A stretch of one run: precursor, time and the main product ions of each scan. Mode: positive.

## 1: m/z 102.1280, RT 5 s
peak 60.046 100
peak 60.083 19
peak 102.126 78

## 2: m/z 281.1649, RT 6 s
peak 121.028 4
peak 122.032 3
peak 123.033 3
peak 149.023 58
peak 150.027 83
peak 151.028 100
peak 205.083 4
peak 206.089 8
peak 207.092 24
peak 281.166 34

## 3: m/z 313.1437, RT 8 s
peak 91.053 74
peak 121.026 3
peak 149.020 100
peak 205.082 31
peak 239.065 5
peak 296.198 3

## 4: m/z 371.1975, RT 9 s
peak 59.063 76
peak 88.112 2
peak 101.060 3
peak 111.044 5
peak 129.054 14
peak 147.064 4
peak 179.090 5
peak 196.037 3
peak 197.099 9
peak 213.065 5
peak 215.122 2
peak 241.184 6
peak 250.998 3
peak 259.186 3
peak 268.260 4
peak 293.020 7
peak 294.001 3
peak 294.024 2
peak 308.961 3
peak 311.019 4
peak 311.034 8
peak 353.322 3
peak 354.195 4
peak 354.219 3
peak 354.296 3
peak 354.378 5
peak 355.218 3
peak 371.196 100

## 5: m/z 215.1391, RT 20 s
peak 54.938 3
peak 59.061 4
peak 69.961 9
peak 71.940 5
peak 89.034 10
peak 98.974 5
peak 112.919 5
peak 113.949 100
peak 114.031 2
peak 123.080 6
peak 127.083 3
peak 131.078 27
peak 131.958 14
peak 133.096 3
peak 154.930 10
peak 154.974 91
peak 155.994 4
peak 172.943 2
peak 173.087 13
peak 173.124 47
peak 174.003 9
peak 180.067 4
peak 181.119 3
peak 196.938 4
peak 197.068 4
peak 197.117 9
peak 198.070 3
peak 198.128 8

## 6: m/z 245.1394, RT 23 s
peak 55.054 3
peak 59.062 4
peak 80.947 100
peak 81.070 4
peak 97.099 4
peak 102.968 6
peak 104.991 74
peak 125.093 5
peak 144.056 3
peak 153.053 4
peak 162.948 23
peak 163.029 7
peak 171.099 16
peak 183.036 4
peak 184.962 4
peak 184.973 5
peak 185.083 7
peak 186.107 4
peak 186.991 46
peak 203.136 13
peak 209.110 5
peak 209.170 9
peak 210.116 4
peak 227.098 5
peak 227.126 17
peak 227.179 27
peak 228.121 26
peak 228.193 5

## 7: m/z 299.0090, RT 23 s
peak 104.993 3
peak 130.937 5
peak 135.003 100
peak 187.001 7
peak 216.996 3
peak 217.008 4
peak 217.081 29
peak 217.103 4
peak 243.060 4
peak 280.964 2
peak 299.008 60

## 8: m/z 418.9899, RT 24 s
peak 104.993 48
peak 140.101 7
peak 149.023 8
peak 172.981 18
peak 173.064 7
peak 186.995 100
peak 217.075 15
peak 254.981 97
peak 255.059 23
peak 262.976 9
peak 265.081 6
peak 265.102 6
peak 268.999 100
peak 276.984 6
peak 299.002 6
peak 330.119 9
peak 336.995 6
peak 337.070 19
peak 337.134 20
peak 337.220 9
peak 351.008 11
peak 359.091 7
peak 359.182 7
peak 383.150 12
peak 401.150 22
peak 401.187 7
peak 402.129 7
peak 418.990 83

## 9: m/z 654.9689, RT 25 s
peak 186.988 9
peak 186.997 15
peak 244.960 12
peak 268.995 48
peak 350.996 12
peak 377.137 26
peak 392.878 9
peak 408.939 10
peak 408.963 28
peak 490.959 58
peak 490.986 15
peak 491.204 15
peak 534.945 11
peak 534.961 9
peak 572.971 20
peak 573.159 34
peak 575.400 9
peak 594.903 25
peak 594.939 13
peak 594.994 15
peak 595.086 18
peak 595.168 23
peak 595.260 12
peak 595.278 16
peak 595.312 100
peak 597.210 12
peak 619.339 15
peak 654.968 99

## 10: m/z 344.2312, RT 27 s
peak 98.986 9
peak 104.994 8
peak 131.081 3
peak 133.085 5
peak 152.059 3
peak 153.070 3
peak 174.992 7
peak 177.114 4
peak 215.027 8
peak 251.002 10
peak 251.049 6
peak 262.114 5
peak 262.981 51
peak 263.168 3
peak 273.187 3
peak 291.158 3
peak 291.193 13
peak 302.142 3
peak 303.148 22
peak 309.145 4
peak 309.189 3
peak 309.206 5
peak 327.008 16
peak 327.079 100
peak 327.203 27
peak 328.085 3
peak 328.180 18
peak 329.187 10

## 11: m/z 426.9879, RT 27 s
peak 104.992 13
peak 262.981 59
peak 344.985 100
peak 367.183 2
peak 392.166 2
peak 426.989 46

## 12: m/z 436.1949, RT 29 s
peak 159.120 4
peak 205.086 9
peak 217.055 6
peak 229.143 5
peak 235.094 6
peak 261.047 10
peak 265.091 41
peak 281.225 9
peak 285.165 4
peak 309.203 4
peak 309.236 7
peak 327.230 42
peak 335.203 3
peak 337.221 5
peak 341.188 4
peak 341.207 4
peak 355.226 68
peak 373.236 26
peak 377.130 17
peak 383.235 12
peak 395.097 12
peak 395.174 5
peak 401.152 8
peak 401.233 100
peak 418.191 4
peak 419.226 11
peak 419.245 31
peak 419.318 6

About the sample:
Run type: standard
Material: lipid standards
Method: QTOF positive mode
Study: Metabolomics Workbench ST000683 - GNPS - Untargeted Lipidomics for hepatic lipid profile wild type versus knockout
